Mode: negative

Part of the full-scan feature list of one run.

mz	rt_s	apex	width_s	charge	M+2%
200.857	1028	9.6e1	15	-	-
685.500	1028	6.5e1	4	1	-
437.341	1029	8.8e1	9	-	-
571.372	1029	7.4e1	3	-	-
1065.775	1029	6.5e1	13	-	-
197.807	1029	1.0e2	3	-	-
263.163	1029	8.5e1	27	-	-
527.441	1030	3.3e2	9	1	13
451.345	1031	8.6e2	3	1	-
599.366	1032	6.2e1	4	-	-
1005.757	1032	6.4e1	4	-	-
885.667	1033	8.0e1	22	-	-
405.259	1034	1.2e2	2	-	-
669.516	1034	1.1e3	7	1	15
713.494	1035	6.5e1	4	-	-
100.930	1035	2.6e2	110	-	-
479.339	1035	2.4e2	4	1	-
889.681	1035	7.2e1	8	-	-
1119.830	1035	6.4e1	7	-	-
1077.770	1036	8.1e1	9	-	-
829.612	1038	6.2e1	11	1	-
885.673	1038	1.0e2	3	-	-
1078.780	1038	7.0e1	41	-	-
903.673	1039	1.0e2	31	-	-
451.330	1040	1.8e2	18	-	-
452.342	1040	6.7e1	3	-	-
437.338	1042	8.4e1	18	-	-
1078.772	1042	6.7e1	7	1	30
697.509	1042	4.0e2	8	1	35
479.324	1042	9.8e1	8	-	-
1119.815	1042	6.8e1	20	1	63
943.714	1042	6.6e1	13	-	-
899.653	1043	9.7e1	12	1	-
135.893	1043	7.4e1	24	-	-
199.804	1043	6.8e1	20	-	-
467.317	1044	1.9e2	9	-	-
1077.779	1044	8.4e1	11	-	-
683.497	1044	1.7e2	7	-	-
572.428	1044	1.5e2	6	-	-
889.669	1044	8.6e1	10	-	-
685.503	1044	8.0e1	14	-	-
641.484	1044	7.2e1	8	-	-
197.806	1045	1.2e2	25	-	-
915.659	1045	4.3e2	15	1	-
699.506	1045	1.1e2	4	-	-
885.669	1047	3.3e2	14	1	-
495.332	1047	6.3e1	4	-	-
943.722	1048	6.1e1	11	-	-
918.660	1048	1.2e2	6	-	-
887.669	1049	2.6e2	26	1	-
871.654	1049	1.1e2	20	-	-
929.680	1050	9.4e1	10	-	-
263.160	1050	7.6e1	8	-	-
873.655	1050	7.6e1	27	-	-
903.670	1050	1.1e2	15	-	-
1077.782	1050	7.0e1	20	-	-
889.660	1051	9.0e1	4	-	-
713.502	1051	6.7e1	18	-	-
465.342	1051	3.7e2	5	-	-
699.488	1051	8.0e1	7	-	-
684.497	1051	7.0e1	5	-	-
467.322	1052	9.8e1	12	-	-
929.673	1052	9.6e1	17	-	-
1063.775	1052	7.9e1	7	-	-
200.859	1052	7.8e1	7	-	-
919.677	1052	6.9e1	4	-	-
195.809	1053	9.7e1	26	-	-
669.486	1054	6.5e2	5	1	15
263.164	1054	8.5e1	6	-	-
872.658	1054	6.5e1	11	-	-
909.683	1054	6.2e1	4	-	-
685.512	1056	2.6e2	6	1	-
134.862	1056	1.8e2	6	-	-
132.866	1056	1.7e2	11	-	-
123.902	1056	9.7e1	5	-	-
136.860	1056	6.6e1	3	-	-
529.420	1057	2.3e2	7	1	-
451.339	1057	1.3e2	3	1	-
125.899	1057	6.9e1	4	-	-
223.798	1057	8.7e1	6	-	-
916.676	1059	1.4e2	10	-	-
901.672	1059	3.7e2	113	-	-
917.661	1059	9.5e1	6	-	-
199.849	1059	7.3e1	28	-	-
479.334	1060	6.1e1	4	-	-
136.889	1061	2.2e2	46	-	-
719.468	1061	1.1e2	3	1	-
697.475	1061	1.3e3	6	1	17
572.424	1061	1.3e2	19	-	-
719.459	1061	9.5e1	5	1	-
685.502	1062	1.2e2	6	-	-
467.314	1062	7.2e1	8	-	-
902.681	1063	2.5e2	33	-	-
263.162	1063	8.2e1	11	-	-
684.505	1064	9.3e1	22	-	-
1063.772	1064	7.2e1	10	1	-
613.414	1064	1.0e2	6	1	-
135.894	1065	9.1e1	20	-	-
917.675	1065	7.0e1	3	-	-
134.889	1066	4.8e2	48	-	-
683.502	1066	1.5e2	7	-	-
903.679	1066	1.5e2	13	-	-
451.332	1066	1.0e2	4	-	-
200.856	1066	6.7e1	9	-	-
573.435	1066	6.6e1	5	-	-
887.682	1067	3.2e2	10	1	29
197.809	1067	6.7e1	6	-	-
184.857	1069	5.7e2	2	-	-
174.828	1069	4.3e2	4	-	-
104.908	1069	3.6e2	2	-	-
114.937	1069	1.7e2	4	-	-
137.872	1069	1.1e2	2	-	-
157.931	1069	7.5e1	2	-	-
147.903	1069	7.4e1	2	-	-
139.870	1069	6.9e1	3	-	-
170.826	1070	1.1e3	3	-	-
172.825	1070	9.6e2	2	-	-
168.832	1070	8.1e2	3	-	-
183.859	1070	1.3e2	2	-	-
629.590	1070	1.3e2	2	-	-
176.827	1070	2.0e2	2	-	-
171.835	1070	1.1e2	2	-	-
173.832	1070	7.8e1	3	-	-
127.870	1071	1.1e2	8	-	-
141.869	1071	9.7e1	5	-	-
206.824	1071	8.9e1	3	-	-
115.921	1071	7.6e1	2	-	-
116.926	1071	1.9e2	5	-	-
302.709	1071	9.5e1	3	-	-
195.796	1072	1.1e3	2	-	-
160.829	1072	1.0e3	2	-	-
162.827	1072	9.9e2	2	-	-
164.831	1072	5.4e2	4	-	-
201.800	1072	3.3e2	3	-	-
158.845	1072	1.8e2	4	-	-
193.815	1072	1.7e2	3	-	-
241.794	1072	1.3e2	5	-	-
196.813	1072	6.5e1	3	-	-
166.834	1072	9.3e1	4	-	-
198.812	1072	6.5e1	3	-	-
267.740	1073	1.0e2	3	-	-
304.708	1073	9.1e1	4	-	-
125.872	1075	1.7e2	8	-	-
126.880	1075	1.0e2	7	-	-
128.878	1075	8.0e1	7	-	-
287.795	1075	6.3e1	6	-	-
136.871	1076	6.5e1	6	-	-
136.906	1079	6.9e1	7	-	-
102.947	1080	1.2e2	23	-	-
180.897	1080	6.8e1	11	-	-
190.925	1081	1.0e2	11	-	-
307.851	1081	9.9e1	10	-	-
263.863	1081	8.6e1	10	-	-
263.866	1081	8.4e1	5	-	-
262.856	1081	7.7e1	13	-	-
217.857	1081	7.3e1	4	-	-
307.854	1082	8.4e1	12	-	-
146.937	1082	8.0e1	14	-	-
173.869	1084	7.7e1	12	-	-
137.006	1143	6.1e1	17	-	-
